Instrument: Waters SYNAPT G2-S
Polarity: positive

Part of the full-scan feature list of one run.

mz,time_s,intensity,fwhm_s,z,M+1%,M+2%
783.135,1351,2.9e2,32,-,-,-
531.524,1351,2.9e2,16,-,-,-
253.044,1351,2.5e2,22,-,-,-
689.189,1353,4.0e2,67,-,-,-
170.127,1353,3.3e2,20,-,-,-
207.029,1353,2.4e2,43,-,-,-
344.976,1353,2.3e2,9,-,-,-
782.126,1354,3.7e2,6,-,-,-
363.367,1354,3.3e2,20,-,-,-
375.209,1354,2.8e2,25,-,-,-
403.405,1354,2.7e2,24,-,-,-
803.231,1354,2.6e2,35,-,-,-
139.912,1356,4.0e2,21,-,-,-
360.331,1356,3.8e2,5,-,-,-
503.100,1357,4.1e2,34,-,-,-
837.222,1357,3.4e2,33,-,-,-
373.180,1357,2.4e2,21,-,-,-
522.591,1358,5.0e2,10,-,-,-
474.462,1358,2.6e2,6,-,-,-
402.090,1359,4.3e2,18,-,-,-
374.373,1359,2.6e2,22,-,-,-
571.591,1361,3.5e2,11,-,-,-
474.455,1361,2.9e2,10,-,-,-
528.499,1361,2.3e2,9,-,-,-
781.144,1362,5.6e2,11,-,-,-
346.341,1362,2.5e2,20,-,-,-
247.031,1363,4.0e2,8,-,-,-
350.102,1363,2.7e2,8,-,-,-
376.925,1363,2.4e2,60,-,-,-
116.984,1363,2.4e2,59,-,-,-
322.986,1364,3.2e2,20,-,-,-
332.350,1364,2.8e2,21,-,-,-
400.977,1364,2.4e2,28,-,-,-
294.924,1364,2.4e2,18,-,-,-
350.108,1364,2.3e2,24,-,-,-
356.065,1365,4.5e2,24,-,-,-
326.961,1365,3.7e2,3,-,-,-
418.233,1365,3.6e2,7,-,-,-
338.966,1365,3.0e2,5,-,-,-
420.965,1365,2.7e2,32,-,-,-
342.014,1365,2.7e2,32,-,-,-
502.492,1365,2.3e2,7,-,-,-
429.231,1365,2.3e2,11,-,-,-
165.111,1366,2.6e2,43,-,-,-
709.115,1366,2.4e2,25,-,-,-
631.098,1367,3.9e2,7,-,-,-
637.291,1367,2.5e2,19,-,-,-
577.363,1367,2.3e2,27,-,-,-
488.504,1368,4.3e2,15,-,-,-
504.100,1368,2.6e2,25,-,-,-
537.161,1369,5.7e2,10,-,-,-
368.419,1369,3.2e2,15,-,-,-
393.242,1369,2.5e2,16,-,-,-
360.330,1369,2.4e2,6,-,-,-
570.593,1371,5.6e2,7,-,-,-
240.228,1372,3.2e2,50,-,-,-
552.629,1372,2.8e2,23,-,-,-
430.433,1372,2.7e2,20,-,-,-
261.127,1372,2.5e2,9,-,-,-
139.121,1373,2.5e2,51,-,-,-
154.084,1373,2.2e2,10,-,-,-
781.124,1374,3.9e2,11,-,-,-
460.475,1374,3.8e2,11,-,-,-
710.197,1375,3.5e2,10,-,-,-
217.101,1375,3.3e2,24,-,-,-
836.233,1376,6.0e2,11,-,-,-
472.444,1376,4.5e2,32,-,-,-
209.169,1376,2.9e2,22,-,-,-
613.185,1376,2.7e2,12,-,-,-
488.497,1376,2.5e2,11,-,-,-
409.176,1376,2.5e2,9,-,-,-
763.209,1377,5.8e2,9,-,-,-
502.488,1377,4.1e2,9,-,-,-
194.075,1377,2.3e2,13,-,-,-
278.948,1378,3.4e2,16,-,-,-
783.141,1379,2.6e2,5,-,-,-
253.224,1379,2.5e2,60,-,-,-
530.520,1380,4.7e2,22,-,-,-
787.210,1380,2.9e2,8,-,-,-
221.081,1380,2.6e2,56,-,-,-
802.229,1381,5.3e2,9,-,-,-
207.029,1381,2.9e2,15,-,-,-
326.961,1381,2.8e2,28,-,-,-
502.493,1381,2.2e2,10,-,-,-
537.153,1383,5.5e2,10,-,-,-
312.358,1383,4.3e2,15,-,-,-
199.178,1383,2.5e2,83,-,-,-
474.455,1384,3.6e2,9,-,-,-
392.241,1385,5.1e2,35,-,-,-
803.238,1386,3.6e2,11,-,-,-
139.912,1386,3.4e2,30,-,-,-
360.953,1386,3.3e2,22,-,-,-
360.333,1386,2.8e2,20,-,-,-
321.126,1386,2.7e2,30,-,-,-
357.062,1386,2.7e2,58,-,-,-
212.232,1386,2.6e2,10,-,-,-
522.588,1388,5.2e2,35,-,-,-
125.023,1388,5.2e2,25,-,-,-
182.079,1388,2.9e2,25,-,-,-
763.200,1388,2.6e2,14,1,60,-
614.173,1389,4.4e2,30,-,-,-
282.047,1389,3.4e2,11,-,-,-
665.567,1389,2.6e2,7,-,-,-
104.991,1389,2.3e2,16,-,-,-
170.128,1390,2.8e2,9,-,-,-
129.100,1390,2.3e2,29,-,-,-
335.340,1390,2.2e2,8,-,-,-
637.299,1390,2.2e2,8,-,-,-
781.149,1391,4.2e2,11,-,-,-
368.419,1391,3.2e2,9,-,-,-
786.221,1391,2.8e2,21,-,-,-
505.095,1391,2.4e2,8,-,-,-
357.066,1392,2.2e2,16,-,-,-
365.151,1394,2.9e2,39,-,-,-
266.995,1394,2.7e2,22,-,-,-
345.005,1394,2.4e2,18,-,-,-
344.976,1395,2.2e2,14,-,-,-
613.166,1396,4.8e2,5,-,-,-
783.140,1396,4.2e2,10,-,-,-
708.125,1396,3.6e2,7,-,-,-
332.303,1396,2.9e2,19,-,-,-
343.009,1396,2.3e2,14,-,-,-
538.151,1397,3.9e2,8,-,-,-
472.446,1397,3.6e2,10,-,-,-
348.324,1397,3.0e2,17,-,-,-
503.094,1397,2.6e2,11,-,-,-
230.137,1398,3.2e2,19,-,-,-
217.102,1400,3.5e2,36,-,-,-
240.231,1400,2.2e2,12,-,-,-
169.131,1401,4.8e2,25,-,-,-
631.104,1401,3.0e2,25,-,-,-
727.217,1401,2.2e2,9,-,-,-
708.118,1402,4.2e2,28,-,-,-
346.341,1402,4.1e2,19,-,-,-
125.105,1402,2.6e2,17,-,-,-
802.225,1403,3.8e2,14,-,-,-
430.436,1403,2.6e2,14,-,-,-
324.981,1404,2.5e2,27,-,-,-
288.085,1404,2.2e2,12,-,-,-
785.218,1406,3.4e2,11,-,-,-
502.491,1406,2.8e2,22,-,-,-
242.281,1406,2.6e2,14,-,-,-
837.224,1407,4.3e2,24,-,-,-
615.392,1407,2.7e2,12,-,-,-
781.145,1408,5.0e2,6,-,-,-
503.102,1408,4.2e2,6,-,-,-
802.247,1408,2.8e2,7,-,-,-
342.016,1408,2.2e2,14,-,-,-
350.104,1409,2.4e2,33,-,-,-
688.199,1410,4.2e2,17,-,-,-
531.523,1410,3.5e2,18,-,-,-
327.377,1410,2.9e2,59,-,-,-
618.338,1410,2.9e2,10,-,-,-
278.953,1411,2.3e2,13,-,-,-
158.115,1412,2.3e2,7,-,-,-
762.215,1413,5.2e2,7,-,-,-
429.085,1413,2.7e2,7,-,-,-
231.248,1413,2.4e2,16,-,-,-
158.976,1413,2.2e2,26,-,-,-
689.188,1414,3.5e2,55,-,-,-
402.215,1415,2.9e2,12,-,-,-
785.224,1415,2.3e2,16,-,-,-
547.352,1416,2.5e2,7,-,-,-
571.595,1416,2.4e2,19,-,-,-
275.101,1417,2.8e2,23,-,-,-
837.233,1418,4.3e2,13,-,-,-
392.237,1418,3.1e2,9,-,-,-
261.128,1418,2.5e2,34,-,-,-
125.106,1418,2.3e2,17,-,-,-
570.593,1419,4.3e2,9,-,-,-
221.082,1419,2.8e2,25,-,-,-
633.104,1419,2.3e2,7,-,-,-
288.082,1419,2.3e2,9,-,-,-
571.588,1421,3.9e2,11,-,-,-
230.137,1421,3.3e2,7,-,-,-
528.502,1421,3.3e2,13,-,-,-
368.421,1421,3.0e2,43,-,-,-
392.240,1422,5.8e2,64,-,-,-
139.913,1422,4.9e2,21,-,-,-
360.952,1422,4.9e2,14,-,-,-
552.627,1422,3.7e2,38,-,-,-
204.981,1422,3.5e2,25,-,-,-
348.321,1422,3.5e2,28,-,-,-
803.237,1422,3.4e2,24,-,-,-
374.373,1422,3.0e2,34,-,-,-
346.305,1422,2.7e2,10,-,-,-
157.972,1422,2.3e2,32,-,-,-
278.948,1423,3.2e2,13,-,-,-
408.356,1423,3.2e2,19,-,-,-
389.391,1424,5.4e2,9,-,-,-
763.216,1424,3.8e2,11,-,-,-
269.019,1424,3.7e2,17,-,-,-
125.024,1425,6.0e2,23,-,-,-
689.193,1425,3.4e2,14,-,-,-
312.151,1425,3.3e2,56,-,-,-
344.980,1425,3.2e2,12,-,-,-
350.105,1425,2.9e2,10,-,-,-
329.028,1425,2.9e2,24,-,-,-
144.925,1425,2.9e2,34,-,-,-
420.962,1425,2.7e2,15,-,-,-
